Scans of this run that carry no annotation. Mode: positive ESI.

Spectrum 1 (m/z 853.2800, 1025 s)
# MZ;int
404.958;4
518.101;20
560.206;19
575.109;8
586.247;9
667.232;5
678.184;8
695.213;7
696.217;70
697.178;28
717.216;4
733.252;7
740.154;62
741.147;24
747.183;6
759.192;8
761.167;100
762.151;17
794.267;5
825.286;11
835.189;8
836.196;5

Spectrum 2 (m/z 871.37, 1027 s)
# MZ;int
533.141;34
534.208;2
591.330;5
592.167;17
593.154;100
594.143;10

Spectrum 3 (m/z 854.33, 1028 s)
# MZ;int
560.055;16
574.956;10
586.100;10
612.974;4
677.159;5
678.109;5
696.219;20
697.205;23
698.098;12
717.867;5
740.079;21
741.087;24
742.176;13
759.197;8
761.191;100
762.184;61
825.074;5

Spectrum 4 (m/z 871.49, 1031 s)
# MZ;int
533.196;36
534.202;6
592.140;15
593.139;100
594.167;14

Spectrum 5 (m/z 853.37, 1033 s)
# MZ;int
447.076;5
518.088;10
560.145;12
575.022;8
586.097;5
667.253;4
677.258;6
678.239;9
695.268;4
696.213;73
697.208;23
717.123;4
740.151;49
741.135;20
747.195;4
759.205;6
761.202;100
762.238;31
794.216;5
825.211;10
835.171;7
836.214;7

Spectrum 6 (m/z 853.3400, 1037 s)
# MZ;int
518.058;12
560.105;20
575.119;8
586.204;5
677.227;4
678.235;6
679.231;4
695.470;9
696.216;60
697.190;22
717.253;3
733.192;5
740.113;49
741.176;24
747.174;5
759.150;6
761.174;100
762.221;27
825.224;11
826.174;5
835.167;5
836.128;3

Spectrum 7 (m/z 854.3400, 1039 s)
# MZ;int
518.061;5
560.089;14
575.049;6
586.122;3
677.177;2
678.110;3
695.104;4
696.165;18
697.152;10
698.279;4
718.291;3
740.102;21
741.182;9
742.165;3
747.355;4
759.216;4
761.187;100
762.229;40
825.185;6
835.241;5
836.246;4

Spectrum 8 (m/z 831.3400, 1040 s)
# MZ;int
334.022;12
423.839;13
509.943;28
516.857;28
535.109;88
545.127;12
562.997;83
589.060;30
592.977;15
600.889;26
629.144;38
653.068;71
669.214;33
681.141;35
683.321;12
693.120;19
707.252;21
724.964;37
739.054;40
785.151;42
803.085;100
812.951;91

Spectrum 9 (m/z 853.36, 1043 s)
# MZ;int
404.987;3
447.061;3
492.045;3
518.052;7
560.218;9
575.164;6
586.015;5
678.203;7
695.165;4
696.170;54
697.150;15
717.298;3
733.152;5
740.141;40
741.131;21
747.181;3
759.177;5
761.147;100
762.158;25
825.168;8
835.258;10
836.165;3

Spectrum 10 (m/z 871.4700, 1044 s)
# MZ;int
533.174;37
534.174;3
592.203;11
593.124;100
594.134;10

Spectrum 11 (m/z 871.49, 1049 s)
# MZ;int
533.230;37
534.207;4
592.159;12
593.141;100
594.185;10

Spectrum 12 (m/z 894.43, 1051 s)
# MZ;int
539.215;100
540.226;30
582.564;4
583.663;2
614.009;14
614.990;99
616.004;29

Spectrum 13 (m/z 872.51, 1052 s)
# MZ;int
533.210;23
534.225;10
592.214;9
593.181;100
594.176;25
870.660;2

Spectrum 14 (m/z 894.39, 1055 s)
# MZ;int
539.242;90
540.201;27
561.434;2
582.631;3
614.014;17
614.962;100
616.010;26

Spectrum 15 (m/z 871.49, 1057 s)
# MZ;int
533.173;37
534.185;7
592.107;12
593.131;100
594.192;14

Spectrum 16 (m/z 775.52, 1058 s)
# MZ;int
497.175;100
498.031;4
519.233;15
599.154;5
663.448;4

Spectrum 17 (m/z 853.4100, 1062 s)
# MZ;int
446.991;4
518.062;11
560.113;16
575.232;11
586.179;4
587.117;4
677.272;8
678.218;9
695.176;7
696.225;71
697.218;18
717.296;5
722.169;4
733.201;5
740.083;50
741.093;23
759.160;5
761.167;100
762.192;28
825.169;11
826.273;4
835.244;7

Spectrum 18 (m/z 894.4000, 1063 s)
# MZ;int
539.188;100
540.168;30
570.988;2
582.669;6
613.971;23
614.923;96
615.991;26
892.535;2

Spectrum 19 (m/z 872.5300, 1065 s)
# MZ;int
533.191;31
534.196;13
592.184;10
593.155;100
594.165;38

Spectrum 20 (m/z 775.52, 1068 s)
# MZ;int
497.188;100
498.181;18
519.307;19
536.990;6

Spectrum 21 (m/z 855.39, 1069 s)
# MZ;int
405.894;7
519.656;9
534.202;6
586.087;6
625.597;8
668.093;10
696.129;6
697.330;11
698.114;12
699.276;6
717.919;7
732.954;10
740.303;11
741.280;19
742.256;34
743.168;9
760.210;12
761.038;20
762.183;100
763.156;67
764.203;8
837.521;7

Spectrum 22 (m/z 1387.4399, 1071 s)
# MZ;int
626.992;12
796.988;10
835.016;15
849.826;10
918.460;10
1030.051;9
1073.125;12
1074.225;15
1099.309;10
1161.959;12
1187.743;20
1188.617;10
1230.191;96
1231.357;48
1240.279;14
1255.974;10
1274.128;60
1275.156;32
1295.314;100
1296.119;42
1305.403;16
1329.175;9

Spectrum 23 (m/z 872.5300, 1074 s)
# MZ;int
533.193;22
534.198;12
592.178;6
593.152;100
594.162;37

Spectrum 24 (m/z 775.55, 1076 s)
# MZ;int
474.895;5
497.165;100
498.182;17
519.098;20

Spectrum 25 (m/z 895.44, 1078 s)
# MZ;int
417.837;2
538.556;2
539.169;56
540.161;95
541.086;15
548.399;5
582.760;16
583.582;4
589.446;5
613.909;11
614.959;90
615.974;100
616.930;19
661.038;3
690.914;3
774.959;2
818.894;4
827.081;4
839.014;2
878.104;3
893.499;6

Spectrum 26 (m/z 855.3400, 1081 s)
# MZ;int
519.039;10
560.081;9
561.228;15
562.183;5
575.281;6
576.260;5
679.168;5
696.241;12
697.316;33
698.227;10
740.327;5
741.173;42
742.097;14
743.117;6
747.956;5
761.225;27
762.248;100
763.215;69
826.263;8
827.173;7
836.225;14
837.242;7

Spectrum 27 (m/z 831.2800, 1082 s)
# MZ;int
276.112;28
322.196;38
508.029;28
510.105;41
535.126;100
571.020;34
588.958;37
600.950;20
628.766;62
649.041;19
653.079;62
667.176;33
669.255;26
695.179;46
707.119;49
725.140;35
738.924;26
759.321;23
785.284;76
786.550;21
803.063;93
813.210;94

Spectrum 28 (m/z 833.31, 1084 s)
# MZ;int
510.032;27
516.823;26
526.232;23
528.863;20
535.421;29
536.037;50
571.677;36
601.973;23
628.648;19
630.142;19
654.034;27
699.024;25
699.992;31
708.043;31
726.108;23
775.238;58
785.764;24
787.896;31
789.229;22
803.953;28
814.100;100
815.214;34

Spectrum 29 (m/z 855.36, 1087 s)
# MZ;int
519.005;6
520.090;6
561.134;8
562.072;5
576.065;5
697.055;13
698.102;17
699.102;13
718.499;8
741.231;9
742.200;19
743.155;9
748.032;5
760.117;7
761.267;18
762.174;100
763.192;50
764.375;5
826.070;10
836.183;11
837.292;7

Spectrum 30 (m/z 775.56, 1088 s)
# MZ;int
497.217;26
498.092;4
519.175;6
575.287;4
586.019;9
600.083;2
618.167;48
619.089;8
638.264;5
660.982;2
662.055;100
663.077;31
689.489;4
716.320;2

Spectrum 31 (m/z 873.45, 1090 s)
# MZ;int
533.206;16
534.215;27
535.181;3
561.984;2
592.159;4
593.151;60
594.179;100
595.220;23
871.641;4

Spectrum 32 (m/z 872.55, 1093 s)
# MZ;int
533.219;30
534.276;11
592.229;11
593.155;100
594.134;42

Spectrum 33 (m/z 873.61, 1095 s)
# MZ;int
533.122;9
534.154;29
535.094;10
593.193;65
594.181;100
595.124;31
871.631;4

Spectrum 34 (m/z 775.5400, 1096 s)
# MZ;int
403.971;13
476.119;7
492.276;11
497.079;100
519.327;8
524.860;10
586.066;8
591.490;13
608.547;8
618.078;13
619.284;6
644.023;4
658.593;8
659.201;19
662.093;26
707.391;13
758.030;8

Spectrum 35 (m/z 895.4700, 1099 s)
# MZ;int
539.248;30
540.154;60
541.131;14
582.449;2
614.248;9
615.127;43
615.999;100
616.868;12
634.745;4
817.559;3
861.985;3

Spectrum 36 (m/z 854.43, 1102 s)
# MZ;int
560.116;24
561.063;14
575.069;17
585.843;7
677.093;10
678.270;11
681.035;4
696.006;23
697.182;28
698.301;5
717.502;6
718.166;6
740.094;17
741.094;23
742.093;19
761.156;100
762.185;60
763.217;11
835.099;9
836.084;10
837.245;4

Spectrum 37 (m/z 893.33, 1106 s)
# MZ;int
539.199;100
570.081;3
582.503;3
613.957;14
614.894;80

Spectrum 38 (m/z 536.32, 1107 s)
# MZ;int
206.867;5
208.892;7
211.266;3
223.250;3
224.146;5
265.045;6
267.038;4
315.079;6
326.028;3
338.305;5
345.872;4
346.860;3
385.035;3
387.145;3
423.090;3
428.921;3
439.997;5
444.057;100
478.709;3
479.432;4
517.119;13
521.358;9

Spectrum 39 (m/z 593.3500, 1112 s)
# MZ;int
492.005;2
533.153;100
534.117;32
547.284;3
575.126;4

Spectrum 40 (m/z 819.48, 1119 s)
# MZ;int
405.280;8
476.043;6
478.478;5
538.883;9
701.208;10
704.119;30
705.132;42
748.052;100
749.225;55
773.157;3
775.332;35
776.330;40
785.882;4
801.409;10

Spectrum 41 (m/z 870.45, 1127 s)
# MZ;int
519.265;3
520.054;4
533.180;42
548.096;3
561.117;2
591.238;5
592.133;19
593.118;100

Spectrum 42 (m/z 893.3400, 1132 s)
# MZ;int
539.172;100
570.110;3
582.431;5
613.956;14
614.912;69

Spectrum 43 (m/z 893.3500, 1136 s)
# MZ;int
539.173;100
614.044;15
614.950;66
817.291;3

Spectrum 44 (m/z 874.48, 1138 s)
# MZ;int
533.145;8
534.153;19
535.160;17
536.188;3
593.166;30
594.214;97
595.196;100
596.145;22
872.626;5

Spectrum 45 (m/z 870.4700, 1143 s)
# MZ;int
492.082;2
519.188;8
520.069;6
531.173;4
533.189;39
548.089;4
561.094;2
591.153;8
592.197;25
593.137;100

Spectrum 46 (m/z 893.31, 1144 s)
# MZ;int
539.156;100
583.254;2
612.782;3
613.999;15
614.971;68
875.597;3

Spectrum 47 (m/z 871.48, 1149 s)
# MZ;int
519.251;2
520.260;2
533.221;34
534.271;4
548.033;4
591.341;3
592.288;19
593.173;100
594.148;10

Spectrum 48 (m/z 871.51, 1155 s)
# MZ;int
519.190;3
520.105;4
533.206;36
534.250;4
548.085;4
591.307;3
592.170;17
593.159;100
594.150;11

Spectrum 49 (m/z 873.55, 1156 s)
# MZ;int
533.210;13
534.166;21
535.177;7
593.189;67
594.202;100
595.204;26

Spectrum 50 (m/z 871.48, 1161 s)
# MZ;int
519.242;4
520.216;3
533.217;42
534.240;5
548.089;3
592.182;20
593.144;100
594.165;16

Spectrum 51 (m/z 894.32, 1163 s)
# MZ;int
539.150;94
540.234;29
582.623;3
609.865;3
613.543;4
614.214;12
614.953;100
615.965;24
651.568;2

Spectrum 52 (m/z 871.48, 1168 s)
# MZ;int
519.181;3
520.081;2
533.234;35
534.315;4
548.076;3
591.229;2
592.222;17
593.155;100
594.196;13

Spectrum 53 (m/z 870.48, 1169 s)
# MZ;int
492.157;2
519.158;8
520.032;5
531.187;5
533.180;42
548.009;11
561.041;2
591.167;18
592.179;23
593.129;100
838.103;4

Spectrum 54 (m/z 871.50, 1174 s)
# MZ;int
519.297;2
520.136;4
533.189;34
534.209;4
591.287;3
592.185;15
593.135;100
594.143;15

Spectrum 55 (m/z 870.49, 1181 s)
# MZ;int
519.227;8
520.137;6
531.098;4
533.157;45
548.060;8
561.143;3
591.205;22
592.185;34
593.155;100
838.249;5

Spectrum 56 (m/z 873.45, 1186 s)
# MZ;int
533.228;12
534.265;24
535.254;6
562.389;2
592.117;3
593.169;62
594.179;100
595.198;29

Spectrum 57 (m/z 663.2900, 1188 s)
# MZ;int
495.129;8
550.333;8
551.059;41
607.003;100

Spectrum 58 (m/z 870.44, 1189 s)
# MZ;int
460.181;2
492.308;4
519.272;12
520.014;7
531.110;5
533.182;31
547.981;13
561.039;2
575.374;2
591.195;26
592.168;34
593.162;100
769.330;3
838.275;5
839.377;3

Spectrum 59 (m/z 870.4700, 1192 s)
# MZ;int
460.004;2
492.113;3
519.239;11
520.116;7
533.166;43
548.008;8
591.185;24
592.143;24
593.134;100
811.539;2
838.213;5

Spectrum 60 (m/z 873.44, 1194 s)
# MZ;int
521.087;2
533.153;12
534.157;18
535.217;6
592.451;6
593.211;63
594.156;100
595.126;30

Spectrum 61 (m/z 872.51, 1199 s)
# MZ;int
533.226;21
534.244;8
592.234;9
593.181;100
594.174;31

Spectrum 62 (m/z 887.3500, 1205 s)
# MZ;int
591.061;68
592.893;6
607.059;15
608.071;7
609.109;100
869.181;36

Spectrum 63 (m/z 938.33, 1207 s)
# MZ;int
554.887;13
593.796;4
601.059;86
627.802;34
659.387;16
660.004;47
879.091;100
923.019;2

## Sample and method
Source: Microcystis aeruginosa
Mass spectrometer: LCQ Classic
Project: Microcystis aeruginosa
